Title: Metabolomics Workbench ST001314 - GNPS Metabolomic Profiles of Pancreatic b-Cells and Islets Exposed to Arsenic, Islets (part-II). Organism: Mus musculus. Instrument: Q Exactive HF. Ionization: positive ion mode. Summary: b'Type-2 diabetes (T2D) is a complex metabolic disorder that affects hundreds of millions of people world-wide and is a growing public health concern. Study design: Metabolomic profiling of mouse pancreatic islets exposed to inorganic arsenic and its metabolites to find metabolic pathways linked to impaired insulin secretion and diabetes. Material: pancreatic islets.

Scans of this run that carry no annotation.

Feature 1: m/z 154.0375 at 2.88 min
#ProductMz,Int.
58.065,258
78.950,61
84.960,409
87.956,94
88.952,999
91.940,93
92.901,72
92.949,117
102.970,160
106.963,183
113.019,116
114.971,152
120.981,72
124.973,67
128.986,248
129.959,43
132.964,46
138.952,81
142.018,57
142.938,120
143.001,206

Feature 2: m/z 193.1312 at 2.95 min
#ProductMz,Int.
58.065,97
72.937,103
84.960,231
90.948,129
103.939,101
116.976,312
132.972,630
134.984,112
135.044,999
146.968,170
146.995,107
147.966,226
148.964,148
150.983,168
159.013,105
160.965,348
164.980,314
165.009,198
165.976,153
178.955,285
178.978,305
193.131,185

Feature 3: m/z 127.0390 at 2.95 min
#ProductMz,Int.
95.008,45
99.003,210
111.022,47
113.019,999

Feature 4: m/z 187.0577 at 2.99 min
#ProductMz,Int.
80.945,249
98.955,83
116.966,338
130.982,146
131.953,140
144.961,108
144.998,322
146.976,60
154.983,153
159.984,187
172.992,999
173.993,70
187.057,294

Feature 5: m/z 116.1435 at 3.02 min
#ProductMz,Int.
84.960,999
102.970,166
116.143,136

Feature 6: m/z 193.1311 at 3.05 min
#ProductMz,Int.
58.065,158
72.937,154
84.960,248
90.947,160
100.990,120
103.939,100
105.958,117
116.977,347
132.969,569
135.044,999
146.967,236
146.995,129
147.965,260
148.964,154
150.979,216
159.013,92
160.966,361
164.979,361
165.008,212
165.977,141
178.972,382
193.130,228

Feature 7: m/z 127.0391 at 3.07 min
#ProductMz,Int.
95.007,45
99.003,197
111.023,55
113.019,999

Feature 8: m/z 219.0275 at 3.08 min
#ProductMz,Int.
84.960,89
154.940,102
172.950,180
173.014,65
175.002,132
186.999,149
190.959,50
190.995,139
200.948,42
203.144,77
205.012,999
206.981,84
219.027,131

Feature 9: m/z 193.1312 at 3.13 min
#ProductMz,Int.
58.065,165
72.937,213
84.960,245
90.948,229
103.939,187
116.978,334
118.943,142
132.973,711
135.044,999
136.952,209
143.130,242
146.968,231
147.966,316
148.965,184
150.981,282
159.014,149
160.966,386
164.980,357
165.008,189
165.976,176
178.972,520
193.131,234

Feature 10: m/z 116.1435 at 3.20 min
#ProductMz,Int.
84.960,999
102.970,186
116.143,128

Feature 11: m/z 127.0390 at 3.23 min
#ProductMz,Int.
95.008,62
99.003,209
111.023,51
113.019,999

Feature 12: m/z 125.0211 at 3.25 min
#ProductMz,Int.
88.952,507
93.012,98
97.008,159
97.029,42
97.065,45
106.963,85
111.023,999

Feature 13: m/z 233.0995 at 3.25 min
#ProductMz,Int.
84.960,74
129.053,63
158.928,52
172.951,48
176.938,31
182.903,18
186.926,22
186.993,29
187.027,19
189.021,21
190.991,27
192.965,41
200.945,26
201.009,37
204.934,51
205.006,40
215.022,32
218.945,122
219.022,56
219.944,18
222.977,20
233.100,999

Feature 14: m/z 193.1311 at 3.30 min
#ProductMz,Int.
58.065,171
72.937,286
84.959,293
90.947,353
103.938,237
104.964,193
105.958,186
116.978,382
132.959,455
132.970,764
135.044,999
146.969,266
147.966,356
148.964,256
150.970,370
159.013,196
160.965,512
164.981,491
165.009,220
165.976,249
178.969,678
193.133,363

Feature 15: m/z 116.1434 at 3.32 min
#ProductMz,Int.
84.960,999
102.970,175
116.143,107

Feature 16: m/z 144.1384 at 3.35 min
#ProductMz,Int.
56.965,58
62.060,53
84.960,999
98.987,183
102.970,196
116.997,177
120.981,41
130.982,195
135.008,174
144.139,43

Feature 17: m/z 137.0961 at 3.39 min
#ProductMz,Int.
56.942,41
72.937,102
74.952,90
84.959,43
86.955,93
86.965,42
88.932,53
90.948,298
104.963,131
108.958,69
109.064,44
118.943,104
119.018,36
122.072,65
124.953,33
137.095,999

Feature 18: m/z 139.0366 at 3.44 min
#ProductMz,Int.
74.096,606
84.960,999
88.952,292
96.078,65
102.970,187
111.023,116
114.089,122

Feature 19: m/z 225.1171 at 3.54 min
#ProductMz,Int.
84.959,63
134.091,87
136.069,61
161.102,68
162.084,194
179.111,999
180.113,43
194.961,58
210.953,110
225.116,356

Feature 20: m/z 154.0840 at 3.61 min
#ProductMz,Int.
71.952,73
72.937,66
84.960,417
85.963,295
86.954,88
90.903,113
90.948,151
95.008,55
99.003,113
102.947,42
102.970,69
103.974,61
104.963,74
106.943,58
108.959,91
111.023,41
113.019,999
122.929,52
123.003,67
136.953,42
140.940,111
141.013,572

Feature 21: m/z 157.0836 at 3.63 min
#ProductMz,Int.
78.949,41
84.960,177
88.952,926
92.900,84
92.949,120
97.064,38
102.969,51
106.963,181
110.958,44
112.966,115
114.971,92
115.969,58
120.979,48
124.975,67
128.986,168
129.984,107
138.987,39
142.938,101
143.001,144
144.002,80
155.001,51
157.082,999

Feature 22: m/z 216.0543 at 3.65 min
#ProductMz,Int.
84.960,602
102.970,69
184.028,382
202.038,999
203.017,76

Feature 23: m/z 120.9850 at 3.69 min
#ProductMz,Int.
72.938,867
79.054,947
79.071,376
84.959,404
85.963,999
90.903,601
95.049,820
104.071,664
105.033,995
106.943,551
115.078,337

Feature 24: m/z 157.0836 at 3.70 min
#ProductMz,Int.
74.931,40
84.960,214
88.953,999
92.900,105
92.950,137
102.970,72
106.963,225
111.081,41
112.965,123
114.971,138
115.970,66
120.980,59
124.974,76
128.987,198
129.985,112
142.938,89
143.001,138
144.002,104
155.003,49

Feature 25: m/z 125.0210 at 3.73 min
#ProductMz,Int.
78.997,64
88.952,305
93.013,116
97.007,196
97.065,52
106.964,69
111.023,999

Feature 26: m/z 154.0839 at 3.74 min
#ProductMz,Int.
71.952,74
72.937,61
84.960,364
85.963,265
86.954,91
86.965,42
90.903,115
90.948,133
99.003,108
102.970,66
103.974,54
104.963,67
106.943,48
108.959,90
111.023,45
113.019,999
122.930,51
123.003,79
140.941,101
141.013,527
154.085,51

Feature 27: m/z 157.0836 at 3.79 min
#ProductMz,Int.
84.960,145
88.952,999
92.900,87
92.949,183
97.065,43
102.971,68
106.963,179
112.966,130
114.971,96
115.970,61
120.980,47
124.973,62
128.986,185
129.986,99
142.937,109
143.001,116
144.001,87
155.003,45

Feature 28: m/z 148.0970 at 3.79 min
#ProductMz,Int.
84.960,999
102.970,182
111.023,118
120.981,48
125.003,80

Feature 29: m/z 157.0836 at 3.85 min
#ProductMz,Int.
74.931,43
84.960,167
88.952,999
92.901,61
92.950,160
102.970,57
106.963,194
112.966,111
114.970,107
115.970,66
120.980,59
124.973,57
128.987,180
129.986,105
138.989,40
142.937,103
143.001,134
144.001,95
155.002,44

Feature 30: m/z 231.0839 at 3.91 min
#ProductMz,Int.
84.960,87
144.999,27
164.983,38
168.973,34
170.915,27
183.912,239
184.970,75
185.008,24
185.927,33
188.925,76
198.988,176
199.022,35
199.944,67
201.923,123
203.021,69
203.937,55
213.960,41
216.915,24
217.033,76
217.953,148
219.930,39
231.084,999

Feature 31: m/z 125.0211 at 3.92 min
#ProductMz,Int.
78.997,64
88.953,244
93.013,100
97.007,149
106.963,40
111.023,999

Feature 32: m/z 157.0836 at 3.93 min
#ProductMz,Int.
74.931,42
84.960,164
88.952,999
92.900,97
92.949,165
102.970,44
106.963,223
112.966,109
114.971,118
115.970,70
120.980,45
124.927,46
124.973,77
128.986,171
129.986,97
138.989,45
142.938,96
143.001,157
144.001,90

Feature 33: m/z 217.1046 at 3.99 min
#ProductMz,Int.
80.948,17
84.959,44
129.070,13
141.021,12
144.997,14
154.993,17
159.033,19
167.001,14
170.990,17
173.007,42
183.913,21
184.972,13
185.009,116
186.969,14
188.923,16
189.000,61
198.988,18
199.022,39
201.924,14
202.965,26
203.017,268
217.104,999

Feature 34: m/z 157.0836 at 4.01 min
#ProductMz,Int.
74.931,48
78.950,41
84.960,149
88.952,999
92.901,88
92.950,165
97.064,52
102.970,58
106.963,202
110.959,50
111.081,46
112.965,107
114.971,119
115.970,56
120.980,42
124.974,76
128.987,150
129.986,95
142.938,87
143.001,94
144.001,80
155.002,42

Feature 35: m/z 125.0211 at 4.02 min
#ProductMz,Int.
88.952,251
93.013,113
97.008,185
106.962,43
111.023,999
125.020,40

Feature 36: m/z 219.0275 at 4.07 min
#ProductMz,Int.
84.960,93
154.943,42
172.949,101
175.001,146
186.996,145
187.030,56
190.957,52
190.997,156
205.011,999
219.024,111

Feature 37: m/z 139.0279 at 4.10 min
#ProductMz,Int.
74.096,645
84.960,999
88.953,365
96.079,60
102.970,213
106.964,76
111.023,115
114.089,112
120.981,71

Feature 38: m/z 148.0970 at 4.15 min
#ProductMz,Int.
84.960,999
102.970,187
111.023,89
120.981,49
125.002,65

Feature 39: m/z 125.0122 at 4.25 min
#ProductMz,Int.
78.997,49
88.953,208
93.012,115
97.008,147
111.023,999

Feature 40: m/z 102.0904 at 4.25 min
#ProductMz,Int.
71.952,60
84.081,67
84.960,999
85.028,46
102.091,306

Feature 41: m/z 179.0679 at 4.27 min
#ProductMz,Int.
56.942,166
72.937,399
74.952,267
84.960,583
88.968,168
90.948,943
103.938,305
104.963,999
118.943,574
119.018,400
121.949,200
122.974,422
132.955,670
136.953,672
146.994,191
147.021,217
147.966,258
150.968,649
151.009,155
159.013,277
164.948,226
165.977,189

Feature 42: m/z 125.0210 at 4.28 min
#ProductMz,Int.
88.953,220
92.950,46
93.013,125
97.008,196
111.023,999

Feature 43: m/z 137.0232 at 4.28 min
#ProductMz,Int.
74.096,702
84.960,999
88.953,390
102.970,225
106.962,60
111.024,120
114.089,126
120.981,50

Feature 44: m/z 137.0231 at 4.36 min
#ProductMz,Int.
74.096,644
84.960,999
88.952,391
96.078,58
102.970,211
106.964,77
111.023,124
114.088,107
120.981,67

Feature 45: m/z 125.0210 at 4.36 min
#ProductMz,Int.
88.952,195
93.013,103
97.007,151
111.023,999

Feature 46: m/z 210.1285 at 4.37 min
#ProductMz,Int.
148.106,81
149.079,132
150.085,500
151.091,224
163.117,49
164.123,51
191.089,260
192.095,999
193.101,471

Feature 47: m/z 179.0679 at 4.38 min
#ProductMz,Int.
72.937,149
74.953,118
84.960,333
90.948,447
103.940,107
104.963,419
118.943,285
119.018,215
122.974,197
132.956,318
134.091,144
135.097,166
136.954,287
147.967,116
149.112,220
150.968,317
151.093,136
159.014,114
162.083,197
164.099,363
164.948,104
179.065,999

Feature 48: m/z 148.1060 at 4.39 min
#ProductMz,Int.
84.960,150
102.970,10
111.024,13
120.088,14
121.029,6
121.083,143
148.106,999

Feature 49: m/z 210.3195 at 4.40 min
#ProductMz,Int.
122.090,55
148.106,90
149.079,146
150.085,512
151.091,268
163.117,54
164.123,51
191.089,265
192.095,999
193.101,526
194.105,41

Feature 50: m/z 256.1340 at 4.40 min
#ProductMz,Int.
84.960,105
89.047,43
124.091,122
125.100,67
135.097,133
138.084,52
150.085,999
151.091,534
152.095,82
153.095,51
162.109,133
178.103,46
180.119,58
196.922,65
200.919,72
208.113,270
209.119,68
214.933,74
216.914,68
224.108,81
225.116,73
242.929,425

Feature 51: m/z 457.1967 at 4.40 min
#ProductMz,Int.
56.965,73
178.047,92
179.054,66
196.058,72
219.074,65
220.081,67
247.068,95
248.075,119
264.073,72
265.079,687
266.085,999
267.091,311
283.090,206
284.096,304
285.101,104
321.091,96
411.167,112
412.173,108
438.158,127
439.164,132
455.183,164
457.191,298

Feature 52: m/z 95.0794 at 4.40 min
#ProductMz,Int.
67.054,80
68.049,33
68.057,63
95.079,999

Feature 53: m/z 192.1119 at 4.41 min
#ProductMz,Int.
122.090,161
148.106,191
150.085,999
151.091,186
174.085,41

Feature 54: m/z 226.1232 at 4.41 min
#ProductMz,Int.
134.090,116
135.096,65
136.069,81
161.103,55
162.084,267
163.090,138
179.111,504
180.118,999
226.123,574

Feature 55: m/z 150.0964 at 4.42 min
#ProductMz,Int.
84.959,88
88.968,55
104.963,104
122.090,999
123.096,229

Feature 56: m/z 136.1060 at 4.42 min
#ProductMz,Int.
51.987,9
72.937,9
84.959,19
85.963,11
91.053,13
93.086,8
104.964,16
109.095,12
118.942,10
119.069,10
120.076,49
121.081,43
134.089,13
136.106,999

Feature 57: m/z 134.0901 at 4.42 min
#ProductMz,Int.
84.960,999
102.970,115
134.090,341

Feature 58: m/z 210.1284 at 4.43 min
#ProductMz,Int.
122.091,43
148.107,71
149.079,124
150.085,475
151.091,191
163.117,52
164.124,46
191.089,244
192.095,999
193.101,464

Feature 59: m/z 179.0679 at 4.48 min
#ProductMz,Int.
56.942,68
72.937,149
74.952,100
84.960,286
90.947,369
103.939,100
104.963,370
118.943,236
119.018,198
121.950,80
122.974,191
132.959,257
132.996,66
136.953,270
146.994,73
147.019,98
147.965,126
150.968,247
159.013,104
164.948,118
165.974,81
179.064,999

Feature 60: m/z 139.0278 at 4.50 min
#ProductMz,Int.
74.096,730
84.960,999
88.952,474
96.078,58
102.971,177
106.963,74
111.023,122
114.090,114
120.982,62

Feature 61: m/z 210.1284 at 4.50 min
#ProductMz,Int.
122.090,41
148.106,76
149.079,104
150.085,468
151.091,222
163.116,44
164.124,44
191.089,268
192.095,999
193.101,445

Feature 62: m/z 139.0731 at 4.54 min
#ProductMz,Int.
74.096,843
84.960,999
88.952,411
96.078,44
102.970,230
106.964,61
111.023,140
114.089,196
120.981,83
125.038,49
139.076,77

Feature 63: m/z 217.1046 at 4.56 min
#ProductMz,Int.
84.960,29
141.021,22
159.033,23
170.989,17
173.005,53
185.008,138
189.001,73
198.986,17
199.022,27
202.964,39
203.017,377
204.020,20
217.104,999
